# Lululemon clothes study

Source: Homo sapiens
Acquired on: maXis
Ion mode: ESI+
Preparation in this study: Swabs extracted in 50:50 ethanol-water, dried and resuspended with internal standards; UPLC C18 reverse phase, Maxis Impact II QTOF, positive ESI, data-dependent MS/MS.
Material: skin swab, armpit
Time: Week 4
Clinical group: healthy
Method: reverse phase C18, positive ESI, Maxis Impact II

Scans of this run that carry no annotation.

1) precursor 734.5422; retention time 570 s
strong (>30%): 101.0954 115.1121 117.0912 173.1538 174.1563 175.1330 231.1960 233.1734
medium (5-30%): 99.0803 115.0741 116.1139 118.0938 176.1367 289.2363 291.2132 349.2562 407.2990 465.3487

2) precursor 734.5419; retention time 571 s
strong (>30%): 115.1132 117.0913 173.1537 175.1331 233.1737
medium (5-30%): 99.0827 101.0969 115.0732 174.1558 231.1963 234.1827 289.2408 291.2178 292.2189 349.2621 407.3033 523.3924 639.4586

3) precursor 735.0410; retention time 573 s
strong (>30%): 115.1127 117.0908 173.1532 175.1326 233.1752
medium (5-30%): 99.0814 101.0951 115.0766 135.1005 157.1245 174.1564 176.1333 231.1949 234.1789 289.2027 291.2150 309.2232 349.2576

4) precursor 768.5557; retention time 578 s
strong (>30%): 173.1518 765.0219
medium (5-30%): 81.0317 101.0978 115.1124 117.0931 159.1496 231.2054 233.1719 250.2064 291.2164 428.4394 762.5292 764.4971 765.6959 765.9938 766.0790 768.5612

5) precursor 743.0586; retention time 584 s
strong (>30%): 115.1100 173.1537 174.1649 175.1290
medium (5-30%): 99.0478 116.1124 174.8094 177.1421 233.1779 289.2385 298.7444 327.7515 429.2823 430.3045 485.3521 487.3374 542.3990 562.3840

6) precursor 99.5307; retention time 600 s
strong (>30%): 79.0178 80.9869 84.9924 88.0046 88.0249 89.0343 97.0105 97.0263
medium (5-30%): 74.9358 91.8772
